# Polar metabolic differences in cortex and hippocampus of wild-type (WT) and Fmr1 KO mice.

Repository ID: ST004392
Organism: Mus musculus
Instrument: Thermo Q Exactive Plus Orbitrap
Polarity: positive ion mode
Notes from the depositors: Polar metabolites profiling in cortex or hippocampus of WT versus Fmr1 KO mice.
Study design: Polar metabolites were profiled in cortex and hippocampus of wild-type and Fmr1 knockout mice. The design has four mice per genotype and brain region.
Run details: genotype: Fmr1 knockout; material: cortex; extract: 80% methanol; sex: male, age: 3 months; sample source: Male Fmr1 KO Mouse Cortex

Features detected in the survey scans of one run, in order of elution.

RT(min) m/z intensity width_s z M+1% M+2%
1.22 92.058 2.8e4 20 - - -
1.22 200.128 2.7e4 19 - - -
1.22 134.060 2.5e4 42 - - -
1.22 105.045 2.5e4 10 - - -
1.24 166.072 3.6e4 28 - - -
1.24 149.082 2.7e4 29 - - -
1.24 133.086 2.2e4 10 - - -
1.27 164.136 2.8e4 31 - - -
1.29 238.167 3.3e4 20 - - -
1.29 138.091 3.1e4 7 - - -
1.29 142.159 2.9e4 15 - - -
1.32 114.128 2.9e5 20 - - -
1.32 131.156 4.0e4 34 - - -
1.32 119.049 3.3e4 26 - - -
1.32 170.154 3.2e4 13 - - -
1.32 101.071 3.1e4 29 - - -
1.32 141.066 2.7e4 19 - - -
1.34 130.154 6.1e4 31 - - -
1.34 118.082 4.9e4 38 - - -
1.34 237.196 4.2e4 50 - - -
1.34 235.206 3.3e4 23 - - -
1.36 149.074 8.3e4 9 - - -
1.36 92.948 7.6e4 7 - - -
1.36 174.091 7.0e4 15 - - -
1.36 130.155 5.4e4 10 - - -
1.39 858.522 8.7e4 6 - - -
1.39 212.087 6.2e4 25 - - -
1.41 92.949 2.6e5 9 - - -
1.41 884.542 2.2e5 9 1 83 40
1.41 93.060 1.1e5 10 - - -
1.41 551.503 9.5e4 12 - - -
1.41 880.511 8.8e4 7 - - -
1.41 492.323 8.5e4 9 - - -
1.41 890.637 7.7e4 6 - - -
1.41 868.532 5.9e4 6 - - -
1.41 806.535 5.8e4 9 - - -
1.41 882.518 5.7e4 6 - - -
1.44 599.503 4.1e5 12 1 40 -
1.44 788.544 4.1e5 12 1 43 55
1.44 339.289 4.0e5 14 1 25 -
1.44 548.334 4.0e5 13 1 32 -
1.44 840.577 3.9e5 13 1 55 26
1.44 625.519 3.7e5 13 1 53 -
1.44 887.563 3.7e5 13 1 63 23
1.44 577.519 3.6e5 12 1 44 -
1.44 812.544 3.4e5 12 1 49 -
1.44 562.350 3.3e5 13 1 34 -
1.44 762.529 3.1e5 12 1 41 -
1.44 774.538 2.9e5 14 1 62 -
1.44 834.528 2.5e5 10 1 52 -
1.44 81.617 1.9e5 19 - - -
1.44 683.501 1.8e5 9 - - -
1.44 474.379 1.6e5 13 - - -
1.44 623.503 1.5e5 19 1 52 -
1.44 691.606 1.5e5 17 - - -
1.44 532.339 1.3e5 14 - - -
1.44 876.558 1.3e5 12 - - -
1.44 84.619 1.2e5 13 - - -
1.44 902.574 1.1e5 10 - - -
1.44 824.542 1.1e5 9 - - -
1.44 859.530 9.2e4 12 - - -
1.44 730.540 9.0e4 10 - - -
1.44 176.020 7.8e4 13 - - -
1.44 475.297 7.3e4 7 - - -
1.44 742.541 6.5e4 10 - - -
1.44 667.527 6.5e4 17 - - -
1.44 878.568 6.2e4 6 - - -
1.44 814.521 6.0e4 6 - - -
1.46 658.540 5.9e5 10 1 47 -
1.46 485.289 5.2e5 10 1 38 -
1.46 790.558 4.1e5 13 1 51 -
1.46 73.619 3.9e5 10 - - -
1.46 502.316 3.9e5 12 1 28 -
1.46 832.583 3.8e5 14 1 56 -
1.46 686.571 2.9e5 12 1 54 -
1.46 361.273 2.8e5 17 1 35 -
1.46 566.551 2.6e5 17 1 41 -
1.46 651.534 2.6e5 12 1 39 -
1.46 548.540 2.3e5 23 - - -
1.46 638.572 2.2e5 13 1 38 -
1.46 680.480 2.2e5 10 1 47 -
1.46 287.237 2.1e5 12 - - -
1.46 628.194 1.7e5 10 1 54 38
1.46 684.555 1.7e5 10 1 38 -
1.46 640.588 1.7e5 14 1 48 -
1.46 694.561 1.7e5 10 1 64 -
1.46 702.212 1.6e5 12 3 79 -
1.46 564.535 1.6e5 12 - - -
1.46 385.273 1.6e5 13 - - -
1.46 73.730 1.6e5 12 - - -
1.46 726.548 1.6e5 10 - - -
1.46 728.602 1.4e5 22 - - -
1.46 643.529 1.3e5 10 1 50 -
1.46 710.556 1.3e5 10 - - -
1.46 269.226 1.3e5 12 - - -
1.46 688.586 1.2e5 12 - - -
1.46 546.524 1.2e5 14 - - -
1.46 816.536 1.2e5 12 - - -
1.46 355.069 1.1e5 17 - - -
1.46 590.381 1.1e5 10 - - -
1.46 641.514 9.7e4 9 - - -
1.46 744.594 9.6e4 14 - - -
1.46 832.532 9.6e4 12 - - -
1.46 678.566 9.6e4 7 - - -
1.46 776.231 9.5e4 9 - - -
1.46 800.543 9.3e4 10 - - -
1.46 530.347 8.9e4 14 - - -
1.46 281.051 8.1e4 14 - - -
1.46 149.045 7.9e4 12 - - -
1.46 203.179 7.8e4 14 - - -
1.46 708.510 7.0e4 9 - - -
1.46 546.356 6.7e4 7 - - -
1.46 818.590 5.8e4 9 - - -
1.46 282.279 5.2e4 16 - - -
1.49 612.556 5.1e5 13 1 44 13
1.49 645.544 4.6e5 13 1 46 -
1.49 371.101 3.3e5 12 1 25 -
1.49 766.534 2.7e5 16 1 44 -
1.49 724.528 2.3e5 13 1 49 -
1.49 353.195 2.2e5 12 - - -
1.49 401.341 2.0e5 16 - - -
1.49 740.521 1.6e5 14 1 54 -
1.49 297.082 1.6e5 14 - - -
1.49 554.176 1.4e5 9 - - -
1.49 88.061 1.2e5 16 - - -
1.49 605.549 1.2e5 12 - - -
1.49 597.487 1.1e5 16 1 44 -
1.49 445.119 1.1e5 10 - - -
1.49 86.952 1.0e5 13 - - -
1.49 312.326 9.9e4 16 - - -
1.49 617.513 9.8e4 12 - - -
1.49 586.540 9.4e4 12 - - -
1.49 81.394 7.8e4 12 - - -
1.49 610.541 7.7e4 9 - - -
1.49 650.395 7.5e4 13 - - -
1.49 463.130 6.9e4 9 - - -
1.49 726.587 5.9e4 9 - - -
1.49 89.618 5.9e4 6 - - -
1.49 88.172 5.6e4 12 - - -
1.51 752.558 5.6e5 17 1 52 20
1.51 812.654 4.8e5 22 1 61 29
1.51 223.063 2.4e5 20 - - -
1.51 197.081 2.2e5 23 - - -
1.51 718.537 1.7e5 17 1 46 -
1.51 800.659 1.3e5 16 1 60 -
1.51 85.394 9.4e4 16 - - -
1.51 648.629 9.0e4 16 - - -
1.51 784.663 8.0e4 7 - - -
1.51 298.310 7.7e4 13 - - -
1.51 439.341 7.5e4 10 - - -
1.51 501.285 7.1e4 9 - - -
1.51 608.391 6.9e4 23 - - -
1.51 580.361 6.2e4 22 - - -
1.51 185.077 5.8e4 10 - - -
1.51 86.284 5.8e4 9 - - -
1.51 798.529 5.3e4 9 - - -
1.51 610.183 5.3e4 10 - - -
1.51 85.506 4.7e4 6 - - -
1.53 505.411 4.9e5 20 1 37 -
1.53 81.618 4.7e5 19 - - -
1.53 796.583 4.0e5 20 1 46 16
1.53 795.628 3.1e5 20 1 55 21
1.53 84.620 3.0e5 16 - - -
1.53 690.602 2.8e5 17 - - -
1.53 703.574 2.3e5 20 1 41 -
1.53 369.351 2.2e5 30 - - -
1.53 838.630 2.0e5 23 1 75 -
1.53 744.553 2.0e5 20 1 60 -
1.53 746.568 1.9e5 23 1 49 -
1.53 81.730 1.9e5 9 - - -
1.53 84.507 1.6e5 19 - - -
1.53 880.717 1.5e5 26 - - -
1.53 603.534 1.4e5 36 - - -
1.53 720.553 1.1e5 19 - - -
1.53 728.559 1.1e5 20 - - -
1.53 782.645 1.1e5 19 - - -
1.53 90.066 1.1e5 17 - - -
1.53 622.407 1.1e5 23 - - -
1.53 125.000 1.1e5 20 - - -
1.53 575.503 9.5e4 29 1 60 -
1.53 826.675 6.9e4 10 - - -
1.53 792.670 6.4e4 16 - - -
1.53 594.376 6.2e4 17 - - -
1.53 90.178 5.5e4 7 - - -
1.56 812.694 1.7e5 20 - - -
1.56 828.690 1.2e5 19 - - -
1.56 592.324 8.7e4 20 - - -
1.56 748.582 7.7e4 10 - - -
1.56 601.518 7.6e4 32 - - -
1.56 649.518 7.1e4 16 - - -
1.56 628.382 6.8e4 20 - - -
1.58 780.589 2.9e5 19 1 50 24
1.58 771.566 7.4e4 12 - - -
1.58 87.400 4.5e4 6 - - -
1.61 278.038 4.5e5 6 - - -
1.61 746.605 2.1e5 26 1 56 -
1.61 81.289 1.5e5 22 - - -
1.61 523.359 1.3e5 28 - - -
1.61 881.720 1.1e5 25 - - -
1.61 774.601 1.0e5 25 - - -
